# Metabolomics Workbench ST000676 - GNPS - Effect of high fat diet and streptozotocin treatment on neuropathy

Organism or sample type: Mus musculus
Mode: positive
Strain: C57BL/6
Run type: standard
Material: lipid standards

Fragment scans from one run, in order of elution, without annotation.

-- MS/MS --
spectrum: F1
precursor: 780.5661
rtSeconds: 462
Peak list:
117.105: 32
118.044: 88
118.123: 176
744.463: 120
744.480: 27
745.608: 13
745.652: 94
780.570: 1000

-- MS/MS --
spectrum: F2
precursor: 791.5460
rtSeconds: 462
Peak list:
87.054: 18
87.061: 31
128.121: 18
129.101: 205
685.437: 184
685.462: 26
791.546: 1000

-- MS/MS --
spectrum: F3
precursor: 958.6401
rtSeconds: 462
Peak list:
495.254: 27
495.273: 46
551.331: 81
607.387: 184
663.457: 1000
680.478: 226
785.595: 29
958.640: 65

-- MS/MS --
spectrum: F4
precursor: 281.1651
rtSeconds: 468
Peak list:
98.982: 21
121.030: 35
122.032: 53
149.023: 566
150.026: 900
151.028: 1000
205.085: 72
206.087: 93
207.091: 214
281.165: 276

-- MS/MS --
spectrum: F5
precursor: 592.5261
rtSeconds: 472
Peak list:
322.280: 1000

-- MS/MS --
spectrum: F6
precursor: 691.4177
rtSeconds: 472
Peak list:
301.142: 301
413.267: 1000
691.418: 327

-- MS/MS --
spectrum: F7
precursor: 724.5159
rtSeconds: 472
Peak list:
496.265: 66
551.327: 22
552.332: 83
552.373: 26
608.391: 154
608.422: 33
663.448: 61
664.454: 1000
724.514: 608

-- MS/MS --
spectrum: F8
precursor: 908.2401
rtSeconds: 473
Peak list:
223.061: 7
266.996: 11
281.048: 42
297.081: 11
299.049: 9
341.013: 35
355.070: 140
371.102: 167
429.091: 71
445.120: 109
519.128: 21
813.350: 24
908.242: 1000

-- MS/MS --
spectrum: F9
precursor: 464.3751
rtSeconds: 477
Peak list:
74.098: 686
147.068: 28
223.068: 58
342.996: 29
343.020: 87
343.042: 43
382.406: 76
429.102: 48
431.090: 130
447.092: 49
447.119: 49
464.375: 1000

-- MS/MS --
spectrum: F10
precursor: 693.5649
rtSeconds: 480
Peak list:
301.141: 50
302.141: 38
302.155: 13
303.141: 12
303.154: 5
413.266: 77
414.272: 167
415.271: 142
579.529: 22
579.557: 7
595.535: 6
693.565: 1000

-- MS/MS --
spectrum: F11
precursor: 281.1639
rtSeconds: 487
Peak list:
121.028: 31
122.031: 41
123.032: 34
149.023: 643
150.026: 838
151.028: 1000
205.087: 61
206.088: 130
207.092: 180
281.165: 359

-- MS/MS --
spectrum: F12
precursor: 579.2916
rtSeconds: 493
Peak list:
301.141: 1000
579.289: 201

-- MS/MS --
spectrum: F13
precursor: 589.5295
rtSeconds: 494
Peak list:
59.063: 209
589.529: 1000

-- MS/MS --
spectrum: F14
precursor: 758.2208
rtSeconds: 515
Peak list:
147.066: 12
207.032: 10
221.084: 23
266.999: 5
281.051: 116
295.103: 7
326.967: 9
341.018: 52
355.071: 38
415.037: 36
429.089: 67
503.107: 104
741.196: 5
755.805: 5
758.222: 1000

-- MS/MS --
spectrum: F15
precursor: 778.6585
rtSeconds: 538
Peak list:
193.017: 22
209.012: 19
221.047: 107
237.041: 39
431.280: 20
461.294: 47
473.329: 177
489.317: 22
491.336: 46
579.539: 60
713.573: 40
725.594: 18
725.620: 42
731.591: 32
743.621: 821
760.654: 30
761.637: 153
778.658: 1000

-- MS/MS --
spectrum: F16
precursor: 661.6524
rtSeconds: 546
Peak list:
346.334: 62
360.348: 68
626.611: 1000
644.628: 24
661.650: 153

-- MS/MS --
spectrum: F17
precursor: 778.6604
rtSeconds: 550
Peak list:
193.018: 29
221.047: 142
237.041: 37
461.297: 29
473.330: 226
489.330: 37
491.332: 41
579.538: 47
713.580: 46
725.604: 65
731.592: 39
743.621: 933
760.644: 52
761.639: 161
778.656: 1000

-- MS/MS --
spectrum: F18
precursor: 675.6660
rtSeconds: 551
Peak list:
360.352: 193
640.627: 1000
658.639: 27
675.664: 129

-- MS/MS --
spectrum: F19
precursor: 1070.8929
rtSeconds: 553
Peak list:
413.263: 875
663.451: 39
680.615: 965
1070.896: 1000

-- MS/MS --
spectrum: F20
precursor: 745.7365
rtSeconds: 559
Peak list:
88.078: 82
88.114: 203
351.195: 18
680.590: 6
680.627: 19
685.430: 46
685.465: 31
685.631: 33
709.570: 13
745.726: 1000

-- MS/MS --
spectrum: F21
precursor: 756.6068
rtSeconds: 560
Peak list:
337.242: 146
397.280: 14
458.343: 9
636.544: 13
696.583: 281
756.607: 1000

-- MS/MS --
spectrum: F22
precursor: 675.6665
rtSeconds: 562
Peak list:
360.353: 151
640.629: 1000
658.640: 26
675.666: 126

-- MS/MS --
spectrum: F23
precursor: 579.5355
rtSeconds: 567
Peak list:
301.141: 1000
579.532: 462

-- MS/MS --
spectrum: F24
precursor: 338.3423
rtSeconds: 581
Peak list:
59.063: 949
60.067: 170
60.083: 205
69.070: 22
88.111: 31
149.025: 52
198.185: 21
205.082: 27
256.258: 31
277.967: 32
279.101: 28
279.165: 58
280.105: 38
303.300: 46
321.219: 38
321.241: 21
321.316: 103
338.341: 1000

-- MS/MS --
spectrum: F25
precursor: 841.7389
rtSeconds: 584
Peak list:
281.053: 445
341.025: 218
355.072: 1000
371.098: 767
372.100: 355
429.084: 214
445.121: 435
446.121: 156
721.458: 317
737.431: 580
737.455: 580
764.492: 672
764.529: 713
776.556: 452
781.462: 185
781.510: 227
783.647: 165
794.565: 748

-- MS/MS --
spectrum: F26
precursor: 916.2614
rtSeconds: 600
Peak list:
223.063: 34
267.000: 42
281.050: 110
282.053: 27
297.080: 46
341.017: 90
355.069: 318
356.072: 94
357.066: 36
371.101: 316
372.103: 99
373.097: 50
429.087: 132
430.090: 58
445.122: 137
446.119: 51
503.105: 34
916.264: 1000

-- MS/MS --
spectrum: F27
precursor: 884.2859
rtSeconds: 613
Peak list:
578.815: 17
579.822: 217
580.828: 209
581.837: 74
582.840: 9
610.877: 9
611.879: 119
612.886: 90
613.890: 40
884.283: 1000

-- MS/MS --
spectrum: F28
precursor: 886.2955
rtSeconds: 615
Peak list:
580.828: 37
581.834: 416
582.838: 40
612.885: 19
613.891: 224
614.895: 19
886.295: 1000

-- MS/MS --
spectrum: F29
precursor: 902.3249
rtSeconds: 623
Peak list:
596.855: 27
597.862: 373
598.869: 33
612.878: 12
613.889: 200
614.896: 22
902.320: 1000

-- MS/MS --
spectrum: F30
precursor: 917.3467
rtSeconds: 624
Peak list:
611.877: 66
612.884: 580
613.891: 384
614.893: 37
917.342: 1000

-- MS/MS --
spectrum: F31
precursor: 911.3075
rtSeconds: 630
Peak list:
605.842: 15
606.846: 139
607.853: 176
608.859: 160
609.867: 137
610.872: 99
611.879: 70
612.886: 43
613.891: 19
911.308: 1000

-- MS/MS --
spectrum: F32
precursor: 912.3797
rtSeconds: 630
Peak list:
606.845: 81
607.854: 830
608.861: 1000
609.865: 879
610.874: 593
611.879: 415
612.882: 277
613.891: 113

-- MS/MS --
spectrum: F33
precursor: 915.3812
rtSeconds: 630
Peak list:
609.866: 120
610.873: 959
611.879: 1000
612.885: 646
613.891: 255
614.894: 39
912.412: 27

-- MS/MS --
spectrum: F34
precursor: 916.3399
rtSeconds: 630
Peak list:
610.872: 66
611.877: 501
612.885: 473
613.889: 210
614.894: 28
913.418: 11
916.336: 1000

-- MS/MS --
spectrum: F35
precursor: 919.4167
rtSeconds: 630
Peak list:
612.882: 58
613.890: 646
614.895: 1000
615.895: 90

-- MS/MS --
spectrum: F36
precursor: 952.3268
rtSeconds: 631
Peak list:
845.506: 29
952.331: 1000

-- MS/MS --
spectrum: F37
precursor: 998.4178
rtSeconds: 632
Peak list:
102.134: 330
938.324: 1000

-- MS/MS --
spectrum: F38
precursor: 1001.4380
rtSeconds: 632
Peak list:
100.115: 245
102.127: 729
916.297: 987
919.280: 723
919.331: 247
941.396: 1000

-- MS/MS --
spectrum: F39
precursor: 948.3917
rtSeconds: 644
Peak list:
610.878: 8
611.879: 76
612.891: 111
613.893: 36
614.902: 12
642.922: 15
643.937: 164
644.944: 166
645.909: 6
645.954: 39
888.390: 15
888.445: 11
948.398: 1000

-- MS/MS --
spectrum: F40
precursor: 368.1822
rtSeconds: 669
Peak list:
88.113: 1000
89.116: 424
90.118: 147
101.059: 25
161.135: 21
175.146: 39
199.967: 60
215.176: 22
238.997: 31
243.209: 33
280.108: 33

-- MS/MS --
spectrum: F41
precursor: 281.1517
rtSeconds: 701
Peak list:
121.028: 31
122.032: 28
123.034: 29
149.023: 561
150.026: 818
151.028: 1000
205.085: 43
206.089: 90
207.091: 207

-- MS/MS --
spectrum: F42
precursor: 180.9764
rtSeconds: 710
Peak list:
54.990: 120
56.969: 153
62.929: 56
81.951: 74
98.976: 1000
103.962: 83
105.036: 83
105.954: 125
117.052: 66
121.121: 246
121.961: 168
122.977: 68
122.982: 214
123.079: 135
139.967: 360
140.003: 288
164.141: 104
180.974: 232

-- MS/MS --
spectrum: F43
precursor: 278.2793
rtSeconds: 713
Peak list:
98.975: 263
104.993: 27
121.029: 21
149.023: 1000
158.012: 667
205.086: 437
218.032: 43
218.069: 113
261.242: 26
